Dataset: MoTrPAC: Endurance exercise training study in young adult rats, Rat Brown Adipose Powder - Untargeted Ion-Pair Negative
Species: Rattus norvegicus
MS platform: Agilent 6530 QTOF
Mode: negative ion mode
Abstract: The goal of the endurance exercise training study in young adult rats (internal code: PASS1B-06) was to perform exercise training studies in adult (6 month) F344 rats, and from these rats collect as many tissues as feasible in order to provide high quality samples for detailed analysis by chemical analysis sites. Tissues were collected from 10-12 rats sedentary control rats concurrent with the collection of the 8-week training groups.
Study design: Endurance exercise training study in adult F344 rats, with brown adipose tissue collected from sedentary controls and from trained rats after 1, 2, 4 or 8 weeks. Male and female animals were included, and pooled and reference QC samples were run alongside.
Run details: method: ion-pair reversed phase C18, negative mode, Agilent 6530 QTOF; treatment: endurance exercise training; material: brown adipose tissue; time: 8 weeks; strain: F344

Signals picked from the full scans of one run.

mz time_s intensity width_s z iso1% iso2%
585.051 98 4.1e3 7 - - -
601.018 98 3.7e3 10 - - -
748.052 98 3.5e3 7 - - -
764.019 98 3.3e3 10 - - -
726.070 98 2.9e3 7 - - -
867.088 98 2.7e3 7 1 27 -
889.072 98 2.4e3 8 - - -
379.000 99 6.1e3 11 1 27 -
607.034 99 4.1e3 11 - - -
542.002 99 3.4e3 10 - - -
385.015 99 3.3e3 17 - - -
786.003 99 2.9e3 8 - - -
481.986 99 2.8e3 10 - - -
927.020 99 2.7e3 7 - - -
413.943 99 2.7e3 10 - - -
241.960 99 2.6e3 16 - - -
905.039 99 2.5e3 8 - - -
742.038 99 2.4e3 9 - - -
319.984 100 1.0e4 18 - - -
383.098 100 7.4e3 6 - - -
298.001 100 5.0e3 15 - - -
274.021 100 2.9e3 12 - - -
477.972 101 3.5e3 14 - - -
422.966 101 3.1e3 9 - - -
419.959 101 2.9e3 12 - - -
286.982 101 2.8e3 13 - - -
501.961 102 2.6e3 16 - - -
401.986 103 4.8e3 35 - - -
308.965 103 2.7e3 12 - - -
434.953 103 2.6e3 6 - - -
269.010 104 4.1e3 10 - - -
211.001 104 3.9e3 8 - - -
245.032 104 3.6e3 8 - - -
193.023 104 3.3e3 8 - - -
351.012 104 2.6e3 7 - - -
326.002 106 5.4e3 16 - - -
282.053 106 4.0e3 6 - - -
394.053 107 4.5e3 10 - - -
328.107 108 9.2e3 8 - - -
406.009 108 6.5e3 10 - - -
311.046 108 5.7e3 10 - - -
563.998 108 5.0e3 10 - - -
312.050 108 4.9e3 10 - - -
481.990 108 4.8e3 25 - - -
415.033 108 3.6e3 7 - - -
393.050 108 3.5e3 9 - - -
179.056 108 3.1e3 12 - - -
491.016 108 2.9e3 9 - - -
482.079 108 2.7e3 6 - - -
566.095 108 2.7e3 6 - - -
375.134 109 1.2e4 7 1 18 -
319.077 109 1.2e4 7 - - -
477.065 109 8.7e3 8 1 16 -
324.006 109 7.9e3 9 - - -
395.062 109 7.5e3 7 - - -
552.043 109 5.1e3 10 1 40 -
559.069 109 4.7e3 7 - - -
263.985 109 4.1e3 9 - - -
495.037 109 3.9e3 7 - - -
483.988 109 3.9e3 29 - - -
401.080 109 3.6e3 7 - - -
233.022 109 3.6e3 8 - - -
546.024 109 3.5e3 14 1 48 -
295.041 109 2.9e3 8 - - -
483.082 109 2.5e3 8 - - -
572.016 109 2.5e3 11 - - -
287.962 109 2.5e3 9 - - -
653.027 109 2.3e3 7 - - -
470.039 110 8.7e3 10 - - -
488.012 110 6.4e3 9 - - -
645.999 110 3.9e3 10 1 44 61
570.014 110 3.8e3 10 - - -
476.058 110 3.3e3 9 - - -
577.041 110 3.0e3 7 - - -
628.026 110 3.0e3 14 - - -
409.013 110 2.8e3 11 - - -
413.033 110 2.6e3 8 - - -
464.017 111 4.2e3 22 - - -
286.105 111 4.1e3 11 - - -
408.006 111 4.0e3 11 - - -
490.009 111 3.9e3 11 - - -
565.994 111 3.1e3 13 - - -
523.978 111 2.7e3 12 - - -
512.026 111 2.5e3 8 - - -
506.005 112 2.5e3 14 - - -
281.996 113 2.4e3 23 - - -
143.992 115 5.1e3 21 - - -
116.972 115 2.5e3 26 - - -
270.943 117 3.3e3 16 - - -
428.934 117 2.9e3 22 - - -
422.998 118 5.2e3 18 - - -
206.010 118 3.3e3 25 - - -
436.947 118 3.0e3 21 - - -
475.971 118 2.8e3 20 - - -
446.006 118 2.8e3 8 - - -
452.921 118 2.5e3 12 - - -
434.951 119 5.7e3 18 - - -
557.972 119 3.3e3 20 - - -
235.979 119 3.2e3 26 - - -
565.988 119 3.0e3 12 - - -
